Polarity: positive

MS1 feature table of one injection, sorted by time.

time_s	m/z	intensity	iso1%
1013	536.510	5.1e1	-
1013	565.551	3.5e1	-
1013	720.718	3.0e1	-
1013	534.504	2.7e1	-
1013	601.541	2.7e1	-
1013	713.660	1.4e1	-
1013	273.165	4.4e1	-
1013	630.587	4.4e1	-
1013	688.673	4.1e1	-
1013	692.684	4.1e1	-
1013	706.695	3.7e1	-
1013	553.548	3.3e1	-
1013	572.513	2.9e1	-
1013	599.529	2.7e1	-
1013	186.147	2.1e1	-
1013	362.932	2.0e1	-
1013	500.514	1.8e1	-
1013	355.280	1.8e1	-
1013	501.860	1.2e1	-
1014	603.549	4.7e1	-
1014	158.965	4.1e1	-
1014	665.670	3.6e1	-
1014	677.686	2.5e1	-
1014	617.573	4.7e1	-
1014	570.597	3.1e1	-
1014	561.513	2.7e1	-
1014	542.551	2.6e1	-
1014	558.501	2.5e1	-
1014	684.640	2.1e1	-
1014	623.515	2.0e1	-
1014	685.643	1.5e1	-
1014	605.892	1.3e1	-
1015	605.570	3.9e1	-
1015	628.577	3.9e1	-
1015	614.553	3.6e1	-
1015	567.555	3.6e1	-
1015	430.918	2.9e1	-
1015	546.508	2.7e1	-
1015	599.517	2.5e1	-
1015	498.495	2.1e1	-
1015	146.984	2.0e1	-
1015	484.480	1.7e1	-
1015	746.764	1.7e1	-
1015	619.591	4.2e1	-
1015	563.515	3.8e1	-
1015	600.538	3.7e1	-
1015	689.675	2.3e1	-
1015	508.931	1.0e1	-
1016	526.526	4.2e1	-
1016	657.600	2.8e1	-
1016	487.360	2.8e1	-
1016	621.431	2.7e1	-
1016	728.683	2.3e1	-
1016	541.546	2.3e1	-
1016	102.087	1.8e1	-
1016	707.726	1.2e1	-
1016	666.659	5.2e1	-
1016	591.563	4.5e1	-
1016	539.522	3.0e1	-
1016	521.479	2.4e1	-
1016	533.467	2.3e1	-
1016	531.396	2.1e1	-
1016	545.490	1.9e1	-
1016	401.937	1.8e1	-
1016	504.443	1.5e1	-
1016	440.947	1.3e1	-
1016	259.153	1.2e1	-
1017	635.620	4.7e1	-
1017	702.686	3.9e1	-
1017	391.285	3.5e1	-
1017	553.547	3.4e1	-
1017	583.600	3.2e1	-
1017	569.576	3.2e1	-
1017	665.673	2.7e1	-
1017	543.444	1.9e1	-
1017	399.302	1.6e1	-
1017	466.425	1.4e1	-
1017	631.579	5.1e1	-
1017	565.545	3.8e1	-
1017	512.508	2.9e1	-
1017	443.331	2.8e1	-
1017	496.480	2.7e1	-
1017	655.599	2.6e1	-
1017	511.501	1.7e1	-
1018	680.676	3.3e1	-
1018	574.535	3.2e1	-
1018	471.324	2.6e1	-
1018	569.587	2.5e1	-
1018	712.673	2.1e1	-
1018	718.703	1.9e1	-
1018	742.711	1.7e1	-
1018	566.879	1.6e1	-
1018	597.608	3.3e1	-
1018	394.303	1.5e1	-
1018	112.088	1.2e1	-
1019	621.437	3.9e1	-
1019	698.651	3.6e1	-
1019	520.488	2.3e1	-
1019	584.496	1.6e1	-
1019	567.564	4.2e1	-
1019	587.518	3.7e1	-
1019	355.286	1.4e1	-
1020	697.660	5.1e1	-
1020	303.305	3.4e1	-
1020	211.166	1.8e1	-
1020	149.025	1.5e1	-
1020	414.262	3.1e1	-
1020	557.463	2.0e1	-
1020	760.770	1.9e1	-
1021	575.526	2.6e1	-
1021	821.528	2.0e1	-
1021	485.349	1.6e1	-
1021	331.211	1.2e1	-
1022	601.538	3.4e1	-
1022	393.298	2.8e1	-
1022	667.696	2.2e1	-
1022	762.739	1.2e1	-
1022	623.623	4.9e1	-
1022	649.631	4.5e1	-
1022	586.533	3.9e1	-
1022	526.519	3.4e1	-
1022	628.579	3.3e1	-
1022	584.604	3.3e1	-
1022	679.690	3.3e1	-
1022	525.518	2.3e1	-
1022	471.327	2.3e1	-
1023	520.482	3.2e1	-
1023	558.497	3.0e1	-
1023	523.495	2.7e1	-
1023	657.607	2.7e1	-
1023	572.489	2.6e1	-
1023	182.193	2.4e1	-
1023	217.103	1.7e1	-
1023	527.535	1.4e1	-
1023	690.680	5.3e1	-
1023	511.505	1.7e1	-
1024	551.530	4.2e1	-
1024	549.509	3.7e1	-
1024	539.525	3.1e1	-
1024	762.753	2.3e1	-
1024	544.472	2.3e1	-
1024	671.618	1.8e1	-
1024	504.442	1.6e1	-
1024	841.790	1.4e1	-
1024	565.539	4.3e1	-
1024	508.483	3.4e1	54
1024	496.479	2.8e1	-
1024	547.507	2.4e1	-
1024	518.464	2.3e1	-
1024	500.522	1.4e1	-
1025	706.690	5.0e1	-
1025	574.522	4.7e1	-
1025	614.554	4.7e1	-
1025	591.557	4.6e1	-
1025	704.700	4.6e1	-
1025	637.646	3.7e1	-
1025	670.626	3.7e1	-
1025	560.513	3.6e1	-
1025	569.581	3.3e1	-
1025	584.505	2.5e1	-
1025	935.713	9.7e0	-
1025	585.514	3.2e1	-
1025	533.473	2.9e1	-
1025	532.471	2.6e1	-
1025	693.692	2.5e1	-
1025	500.506	1.6e1	-
1025	170.100	1.2e1	-
1025	343.983	1.1e1	-
1026	672.635	5.5e1	-
1026	752.538	5.0e1	-
1026	859.611	4.7e1	59
1026	563.522	4.4e1	-
1026	643.600	3.4e1	-
1026	742.505	3.4e1	-
1026	732.715	3.4e1	-
1026	492.445	1.8e1	-
1026	645.597	4.9e1	-
1026	687.448	4.4e1	-
1026	661.631	4.3e1	-
1026	182.189	3.5e1	-
1026	597.615	3.2e1	-
1026	719.702	2.6e1	-
1026	717.695	2.3e1	-
1026	103.957	2.2e1	-
1026	136.024	1.5e1	-
1026	833.614	1.3e1	-
1027	420.313	5.4e1	-
1027	694.493	5.1e1	-
1027	742.493	3.8e1	-
1027	615.560	3.5e1	-
1027	629.560	3.4e1	-
1027	546.505	3.3e1	-
1027	747.525	3.2e1	54
1027	561.505	3.2e1	-
1027	484.483	2.4e1	-
1027	731.724	2.2e1	-
1027	802.783	2.0e1	-
1027	565.542	5.1e1	-
1027	647.623	5.0e1	-
1027	664.453	4.8e1	50
